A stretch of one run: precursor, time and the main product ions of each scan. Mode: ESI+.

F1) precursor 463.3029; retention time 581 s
86.099 = 216
90.974 = 180
124.082 = 177
129.087 = 177
139.028 = 192
140.050 = 192
147.116 = 216
163.182 = 189
170.095 = 189
229.116 = 186
270.321 = 195
293.172 = 195
328.047 = 174
337.157 = 174
351.179 = 274
363.287 = 174
382.262 = 189
415.388 = 189
423.328 = 195
445.214 = 195
461.367 = 219
463.300 = 999

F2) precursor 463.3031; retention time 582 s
114.093 = 197
121.063 = 204
121.104 = 217
149.018 = 181
151.014 = 310
163.071 = 210
185.125 = 213
191.101 = 194
197.083 = 271
227.003 = 191
242.291 = 194
351.140 = 194
351.176 = 271
353.184 = 188
360.001 = 213
392.327 = 242
405.208 = 188
415.317 = 262
417.323 = 275
459.452 = 197
461.356 = 236
463.306 = 999

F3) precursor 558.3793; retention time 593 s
132.099 = 165
151.079 = 142
154.098 = 175
164.146 = 149
179.069 = 263
190.113 = 140
197.080 = 421
197.119 = 177
199.131 = 149
221.077 = 147
236.128 = 270
237.130 = 135
239.085 = 158
254.135 = 272
391.325 = 156
417.406 = 151
446.248 = 755
446.305 = 165
447.249 = 217
448.270 = 156
492.969 = 144
558.375 = 999

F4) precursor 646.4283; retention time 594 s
121.019 = 103
121.065 = 101
201.082 = 94
223.096 = 229
234.148 = 199
239.094 = 113
250.259 = 97
262.145 = 140
264.266 = 140
270.128 = 94
280.154 = 106
281.152 = 106
294.214 = 97
414.253 = 128
473.266 = 109
477.304 = 119
534.306 = 130
586.407 = 177
587.412 = 213
644.412 = 249
644.512 = 96
646.429 = 999

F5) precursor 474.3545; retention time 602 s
95.052 = 150
95.071 = 160
153.004 = 160
153.053 = 152
155.027 = 146
163.086 = 146
171.014 = 239
176.031 = 144
208.134 = 144
249.067 = 556
253.066 = 146
305.129 = 720
306.136 = 152
361.193 = 999
362.194 = 887
362.232 = 241
365.196 = 175
374.291 = 166
417.256 = 191
417.292 = 189
429.366 = 179
474.357 = 999

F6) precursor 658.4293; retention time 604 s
126.066 = 61
230.155 = 61
246.147 = 86
256.140 = 62
274.145 = 153
275.143 = 71
292.155 = 131
321.279 = 100
360.257 = 58
374.154 = 77
414.269 = 67
450.253 = 56
486.281 = 91
539.395 = 72
546.300 = 180
547.320 = 59
596.452 = 60
598.404 = 113
599.405 = 67
600.425 = 67
655.468 = 68
658.426 = 999

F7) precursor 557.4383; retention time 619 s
101.069 = 177
124.086 = 439
137.129 = 183
138.036 = 158
138.097 = 197
155.111 = 155
165.103 = 158
203.069 = 220
226.255 = 172
231.139 = 163
277.172 = 245
289.170 = 166
317.152 = 158
333.252 = 208
359.368 = 160
389.334 = 155
398.716 = 177
431.378 = 177
511.413 = 265
554.469 = 183
555.369 = 262
557.434 = 999

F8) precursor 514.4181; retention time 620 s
61.980 = 138
95.089 = 157
101.099 = 130
107.087 = 145
117.072 = 136
123.112 = 151
124.085 = 128
136.988 = 130
164.990 = 134
165.159 = 136
175.143 = 136
192.158 = 149
255.288 = 132
261.174 = 151
273.097 = 130
341.111 = 128
387.265 = 138
421.339 = 136
511.318 = 147
511.562 = 468
512.566 = 221
514.418 = 999

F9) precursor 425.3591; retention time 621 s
83.057 = 96
95.092 = 123
101.069 = 132
119.083 = 96
129.072 = 101
129.121 = 128
131.089 = 135
144.087 = 98
149.047 = 103
151.112 = 110
152.997 = 100
161.130 = 121
163.107 = 96
204.118 = 108
217.192 = 96
324.327 = 238
324.360 = 105
326.347 = 98
343.332 = 101
395.341 = 123
396.172 = 108
425.360 = 999

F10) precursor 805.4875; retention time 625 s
83.048 = 121
184.073 = 352
201.088 = 133
255.735 = 145
269.012 = 125
355.080 = 129
396.927 = 162
415.178 = 921
416.178 = 283
471.238 = 999
472.232 = 162
472.255 = 254
527.297 = 813
528.305 = 139
563.217 = 145
563.335 = 133
581.231 = 158
641.519 = 137
675.348 = 252
732.421 = 178
787.485 = 135
805.479 = 135

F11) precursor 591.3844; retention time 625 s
95.085 = 159
98.070 = 143
113.135 = 163
136.091 = 132
139.073 = 217
149.064 = 136
187.102 = 134
213.074 = 735
265.182 = 172
272.210 = 132
310.313 = 139
311.253 = 174
312.246 = 125
369.166 = 148
412.934 = 197
449.287 = 132
478.278 = 148
479.262 = 177
536.323 = 127
589.395 = 201
589.450 = 199
591.388 = 999

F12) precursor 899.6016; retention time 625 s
83.048 = 69
205.122 = 56
214.103 = 63
219.173 = 400
228.208 = 59
234.186 = 102
421.232 = 80
461.367 = 66
534.386 = 63
621.403 = 59
636.297 = 69
681.440 = 60
682.431 = 62
809.458 = 83
850.498 = 62
857.870 = 111
861.565 = 56
897.470 = 56
897.586 = 63
897.661 = 66
897.911 = 80
899.602 = 999

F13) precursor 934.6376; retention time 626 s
415.172 = 193
471.240 = 308
472.243 = 143
527.297 = 999
563.237 = 144
581.238 = 439
582.237 = 208
583.357 = 168
637.298 = 609
638.304 = 257
639.305 = 190
639.425 = 145
675.349 = 262
676.360 = 154
693.363 = 775
694.362 = 350
731.415 = 228
732.416 = 158
749.427 = 486
750.433 = 310
805.476 = 176
806.482 = 137

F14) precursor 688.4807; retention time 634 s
112.121 = 163
177.086 = 178
184.072 = 157
187.072 = 194
188.076 = 242
205.083 = 242
251.091 = 849
269.102 = 999
270.099 = 196
288.129 = 220
325.164 = 335
326.170 = 242
519.291 = 294
520.294 = 200
576.351 = 163
625.110 = 178
628.452 = 279
631.416 = 673
632.422 = 250
633.582 = 174
686.456 = 327
688.474 = 685

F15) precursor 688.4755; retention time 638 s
101.072 = 148
207.111 = 226
219.186 = 156
251.090 = 644
260.160 = 136
261.148 = 185
263.141 = 174
269.102 = 159
270.109 = 156
309.168 = 190
309.198 = 145
323.177 = 145
325.161 = 179
341.339 = 172
363.293 = 185
405.332 = 136
437.302 = 141
465.146 = 174
494.335 = 143
512.265 = 150
686.457 = 284
688.473 = 999

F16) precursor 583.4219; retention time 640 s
86.079 = 86
101.073 = 110
102.064 = 96
150.085 = 94
160.054 = 101
166.095 = 89
179.072 = 175
181.080 = 113
197.075 = 86
205.156 = 102
225.076 = 999
242.178 = 101
263.205 = 96
264.127 = 89
281.144 = 94
287.303 = 101
329.341 = 89
331.260 = 88
433.234 = 104
521.403 = 88
521.593 = 95
581.608 = 91

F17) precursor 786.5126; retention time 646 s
112.056 = 125
143.013 = 127
184.073 = 999
227.197 = 204
328.160 = 132
331.292 = 138
346.166 = 210
352.240 = 125
364.184 = 150
401.264 = 134
417.374 = 121
421.242 = 185
441.690 = 123
552.219 = 130
599.494 = 158
615.492 = 199
616.494 = 169
630.419 = 121
724.525 = 140
724.569 = 119
726.510 = 152
786.511 = 641

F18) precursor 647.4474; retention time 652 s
95.085 = 147
102.079 = 179
117.141 = 133
124.086 = 169
135.119 = 104
160.107 = 120
168.076 = 118
191.148 = 120
217.078 = 101
264.269 = 142
271.133 = 102
305.243 = 118
336.224 = 102
384.376 = 109
480.507 = 120
570.578 = 104
585.565 = 125
601.556 = 104
628.472 = 101
645.509 = 106
645.545 = 111
647.451 = 999

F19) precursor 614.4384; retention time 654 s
79.052 = 65
147.119 = 55
148.058 = 55
150.914 = 63
178.824 = 54
201.164 = 57
221.079 = 55
281.109 = 72
313.273 = 80
331.252 = 63
339.292 = 82
390.192 = 149
431.159 = 63
502.316 = 254
503.320 = 214
503.360 = 75
504.316 = 95
571.470 = 55
611.385 = 55
611.527 = 55
612.461 = 55
614.440 = 999

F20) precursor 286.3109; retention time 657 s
98.981 = 130
118.063 = 195
130.067 = 104
131.085 = 106
133.052 = 104
146.061 = 230
147.065 = 170
148.082 = 104
149.890 = 108
154.069 = 155
162.092 = 104
168.092 = 111
174.052 = 103
175.061 = 999
175.098 = 138
176.065 = 185
176.118 = 119
186.055 = 737
187.058 = 118
188.067 = 177
203.123 = 123
212.100 = 114

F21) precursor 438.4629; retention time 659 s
85.100 = 158
96.090 = 155
97.096 = 230
101.068 = 166
107.085 = 236
115.078 = 200
121.103 = 171
125.023 = 155
135.117 = 218
152.108 = 155
214.255 = 257
240.270 = 151
242.245 = 266
296.315 = 178
329.043 = 175
394.411 = 216
429.386 = 182
431.350 = 158
431.384 = 227
435.296 = 171
435.348 = 166
438.466 = 999

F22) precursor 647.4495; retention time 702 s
101.069 = 43
165.108 = 42
169.041 = 52
177.114 = 50
213.081 = 46
252.267 = 83
264.269 = 338
267.136 = 44
282.277 = 106
297.209 = 47
337.164 = 52
365.308 = 56
391.190 = 53
399.275 = 42
441.326 = 45
535.320 = 210
536.328 = 106
537.350 = 91
592.424 = 56
630.507 = 60
644.658 = 45
647.450 = 999

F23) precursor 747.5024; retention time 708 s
97.966 = 100
176.063 = 97
184.074 = 207
190.092 = 99
205.097 = 138
269.099 = 159
282.279 = 121
291.229 = 104
354.116 = 108
383.256 = 97
408.307 = 104
444.377 = 104
603.536 = 198
604.532 = 123
605.549 = 147
606.244 = 105
632.417 = 102
662.455 = 104
664.298 = 105
709.379 = 201
744.560 = 176
747.497 = 999

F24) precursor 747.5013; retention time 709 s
115.079 = 126
184.071 = 186
205.085 = 156
251.092 = 114
265.069 = 120
269.097 = 149
270.116 = 103
311.106 = 100
401.476 = 105
435.343 = 97
575.379 = 115
603.538 = 149
604.524 = 100
606.552 = 161
636.376 = 140
687.442 = 95
688.474 = 143
688.484 = 106
709.384 = 321
710.393 = 152
744.535 = 203
747.502 = 999

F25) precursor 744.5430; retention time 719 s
156.098 = 262
180.097 = 251
184.070 = 351
231.151 = 228
233.086 = 428
241.007 = 247
247.246 = 255
251.095 = 764
252.093 = 297
269.100 = 520
270.106 = 347
308.150 = 243
357.039 = 231
367.256 = 259
381.235 = 251
575.372 = 293
603.542 = 999
681.031 = 228
683.565 = 270
687.472 = 579
688.495 = 262
744.533 = 675

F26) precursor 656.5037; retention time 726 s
140.073 = 71
151.075 = 72
175.093 = 73
179.071 = 111
180.077 = 80
197.076 = 128
207.065 = 218
225.042 = 79
225.075 = 999
226.080 = 98
235.170 = 77
236.128 = 75
241.047 = 72
264.124 = 105
312.060 = 72
317.208 = 67
337.201 = 93
544.358 = 99
590.307 = 67
594.410 = 71
634.584 = 73
656.495 = 78

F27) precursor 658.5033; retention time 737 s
47.964 = 86
179.068 = 81
207.063 = 347
225.075 = 999
226.079 = 86
243.084 = 207
293.174 = 103
297.178 = 81
337.210 = 127
355.216 = 83
377.202 = 130
378.235 = 82
389.274 = 82
402.252 = 77
420.346 = 79
437.212 = 105
489.315 = 121
546.376 = 113
549.336 = 236
601.438 = 191
655.492 = 90
658.499 = 494

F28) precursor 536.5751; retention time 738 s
93.070 = 29
101.073 = 42
116.108 = 27
132.081 = 30
149.045 = 25
163.109 = 28
179.106 = 34
243.085 = 28
251.156 = 32
276.183 = 27
284.292 = 37
296.335 = 27
297.184 = 29
299.062 = 45
365.011 = 30
381.799 = 28
467.312 = 26
487.404 = 28
492.431 = 32
503.101 = 39
521.583 = 31
536.574 = 999

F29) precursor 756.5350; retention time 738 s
101.075 = 86
143.077 = 117
146.984 = 88
184.075 = 400
247.821 = 125
265.102 = 154
319.186 = 98
320.147 = 183
321.149 = 195
361.129 = 96
379.248 = 96
423.197 = 112
472.268 = 94
486.288 = 101
529.476 = 86
618.502 = 90
621.467 = 93
639.494 = 114
691.162 = 93
704.109 = 88
753.601 = 93
756.534 = 999

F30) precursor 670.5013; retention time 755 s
118.081 = 154
138.100 = 124
158.965 = 145
177.109 = 135
193.082 = 128
233.008 = 140
248.132 = 159
253.275 = 124
257.072 = 128
257.997 = 140
284.816 = 133
310.286 = 131
317.113 = 135
360.141 = 159
384.286 = 149
393.218 = 128
446.245 = 261
533.409 = 180
558.382 = 343
594.139 = 128
667.407 = 180
670.505 = 999

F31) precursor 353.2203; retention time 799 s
95.126 = 64
97.098 = 59
104.109 = 64
107.058 = 93
124.088 = 175
124.997 = 65
131.063 = 76
132.969 = 69
145.101 = 55
148.087 = 999
149.090 = 94
175.059 = 69
189.109 = 110
200.179 = 57
202.085 = 74
213.136 = 59
221.872 = 60
230.139 = 806
231.142 = 109
254.144 = 56
271.857 = 66
280.123 = 75

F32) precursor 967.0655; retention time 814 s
257.097 = 133
305.939 = 120
465.081 = 86
583.292 = 112
683.263 = 176
732.762 = 133
771.862 = 126
779.124 = 212
779.491 = 103
797.065 = 139
831.659 = 103
836.487 = 133
836.539 = 114
854.230 = 116
897.346 = 97
914.000 = 137
919.899 = 118
922.006 = 999
922.114 = 112
923.010 = 272
924.000 = 174
945.205 = 118

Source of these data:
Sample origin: Pseudomonas aeruginosa
MS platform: maXis
Sample: strain: PA14; treatment: bicarbonate
Dataset: Bicarbonate and Pseudomonas 3D
Repository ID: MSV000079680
